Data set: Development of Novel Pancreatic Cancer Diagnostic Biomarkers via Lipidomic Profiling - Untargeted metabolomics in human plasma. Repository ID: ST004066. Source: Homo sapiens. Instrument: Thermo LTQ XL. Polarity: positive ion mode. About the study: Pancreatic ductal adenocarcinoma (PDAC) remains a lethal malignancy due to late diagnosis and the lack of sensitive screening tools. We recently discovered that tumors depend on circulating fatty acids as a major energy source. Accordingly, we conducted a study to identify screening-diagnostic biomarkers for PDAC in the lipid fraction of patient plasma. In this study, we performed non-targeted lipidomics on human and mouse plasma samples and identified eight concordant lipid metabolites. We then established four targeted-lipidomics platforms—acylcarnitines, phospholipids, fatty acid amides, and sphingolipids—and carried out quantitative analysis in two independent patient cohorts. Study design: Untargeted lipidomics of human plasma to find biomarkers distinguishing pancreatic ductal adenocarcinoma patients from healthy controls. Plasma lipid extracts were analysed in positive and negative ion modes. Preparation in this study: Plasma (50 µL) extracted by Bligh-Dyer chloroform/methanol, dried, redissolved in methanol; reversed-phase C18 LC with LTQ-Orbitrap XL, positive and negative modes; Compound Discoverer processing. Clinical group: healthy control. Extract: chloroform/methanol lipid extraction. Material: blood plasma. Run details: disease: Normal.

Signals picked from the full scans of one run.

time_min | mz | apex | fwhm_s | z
0.09 | 171.098 | 3.4e5 | 4 | -
0.26 | 191.022 | 3.7e5 | 14 | -
0.35 | 191.021 | 3.5e5 | 8 | -
0.62 | 171.098 | 2.9e5 | 6 | -
0.75 | 171.098 | 3.0e5 | 7 | -
0.87 | 191.022 | 3.6e5 | 23 | -
1.01 | 195.035 | 4.6e5 | 22 | -
1.01 | 138.906 | 3.1e5 | 2 | -
1.10 | 138.906 | 1.6e6 | 2 | -
1.11 | 162.112 | 2.8e6 | 2 | -
1.11 | 80.947 | 2.0e6 | 5 | -
1.11 | 96.921 | 1.2e6 | 4 | -
1.13 | 203.052 | 8.2e6 | 10 | -
1.14 | 281.171 | 2.2e6 | 20 | -
1.15 | 83.046 | 7.8e6 | 13 | -
1.17 | 114.065 | 1.2e6 | 12 | -
1.18 | 216.922 | 1.6e6 | 4 | -
1.18 | 136.047 | 1.1e6 | 6 | -
1.18 | 232.895 | 1.2e6 | 3 | -
1.21 | 140.067 | 2.4e6 | 9 | -
1.22 | 219.025 | 4.3e6 | 11 | -
1.22 | 242.924 | 1.9e6 | 9 | -
1.22 | 156.041 | 1.5e6 | 9 | -
1.23 | 90.976 | 4.3e6 | 12 | -
1.23 | 158.963 | 3.5e6 | 11 | -
1.23 | 226.950 | 3.1e6 | 9 | -
1.23 | 118.086 | 3.1e6 | 15 | -
1.23 | 115.036 | 1.8e6 | 14 | -
1.23 | 106.950 | 1.7e6 | 12 | -
1.23 | 217.104 | 1.4e6 | 6 | -
1.23 | 174.937 | 1.3e6 | 8 | -
1.28 | 157.083 | 1.8e6 | 18 | -
1.33 | 132.101 | 5.5e6 | 16 | -
1.33 | 166.085 | 2.9e6 | 11 | -
1.33 | 205.096 | 1.0e6 | 7 | -
1.36 | 245.134 | 2.2e6 | 3 | -
1.38 | 245.114 | 1.1e6 | 3 | -
1.41 | 169.119 | 8.5e5 | 2 | -
1.42 | 414.213 | 9.8e5 | 16 | -
1.46 | 145.016 | 1.2e6 | 80 | -
1.48 | 205.074 | 1.5e6 | 79 | -
1.50 | 229.140 | 6.4e6 | 5 | -
1.50 | 207.158 | 5.0e6 | 5 | -
1.50 | 224.184 | 2.0e6 | 4 | -
1.54 | 391.228 | 1.8e6 | 4 | -
1.54 | 359.202 | 2.1e6 | 5 | -
1.63 | 281.171 | 6.5e5 | 12 | -
1.65 | 405.244 | 1.2e6 | 5 | -
1.65 | 373.218 | 9.4e5 | 3 | -
1.72 | 393.284 | 2.3e7 | 11 | -
1.72 | 398.239 | 9.0e6 | 22 | 1
1.72 | 79.075 | 3.6e6 | 167 | -
1.74 | 414.213 | 6.4e5 | 5 | -
1.74 | 376.257 | 3.6e7 | 9 | 1
1.75 | 394.287 | 5.0e6 | 11 | -
1.78 | 61.064 | 9.8e6 | 162 | -
1.79 | 421.315 | 8.0e5 | 11 | -
1.84 | 121.121 | 3.5e7 | 99 | -
1.84 | 103.111 | 1.7e7 | 61 | -
1.84 | 419.259 | 7.4e5 | 3 | -
1.90 | 314.231 | 8.4e5 | 10 | -
1.97 | 286.142 | 4.4e6 | 8 | 1
2.02 | 83.046 | 5.5e5 | 11 | -
2.04 | 317.171 | 8.9e5 | 7 | -
2.08 | 122.125 | 2.6e6 | 168 | -
2.09 | 104.114 | 1.3e6 | 162 | -
2.09 | 433.239 | 8.7e5 | 8 | -
2.11 | 432.236 | 3.6e6 | 9 | -
2.11 | 415.210 | 1.6e6 | 9 | -
2.11 | 437.191 | 1.2e6 | 9 | -
2.19 | 316.247 | 1.7e6 | 11 | -
2.19 | 392.253 | 8.3e5 | 8 | -
2.19 | 409.279 | 6.5e5 | 5 | -
2.23 | 313.236 | 5.8e5 | 19 | -
2.26 | 83.046 | 5.8e5 | 42 | -
2.27 | 199.168 | 6.2e5 | 51 | -
2.31 | 172.169 | 3.3e5 | 3 | -
2.38 | 249.181 | 5.2e5 | 6 | -
2.39 | 135.101 | 1.2e6 | 147 | -
2.39 | 244.226 | 6.9e5 | 9 | -
2.39 | 312.158 | 5.6e5 | 5 | -
2.39 | 191.178 | 4.8e5 | 8 | -
2.39 | 195.035 | 4.5e5 | 28 | -
2.40 | 149.116 | 5.5e5 | 53 | -
2.44 | 185.116 | 4.0e5 | 20 | -
2.55 | 342.262 | 1.1e6 | 12 | -
2.55 | 241.176 | 7.8e5 | 6 | -
2.55 | 236.221 | 6.7e5 | 5 | -
2.56 | 219.194 | 1.3e6 | 6 | -
2.56 | 245.173 | 5.9e5 | 5 | -
2.63 | 157.083 | 6.6e5 | 56 | -
2.67 | 235.168 | 4.5e5 | 3 | -
2.75 | 274.272 | 1.0e6 | 10 | -
2.88 | 313.142 | 1.2e6 | 5 | -
2.91 | 259.189 | 2.2e7 | 7 | 1
2.91 | 281.171 | 6.9e6 | 7 | 1
2.91 | 276.216 | 2.3e6 | 6 | -
2.91 | 185.116 | 1.6e6 | 7 | -
2.94 | 288.288 | 2.5e6 | 13 | -
2.95 | 279.158 | 8.0e6 | 7 | 1
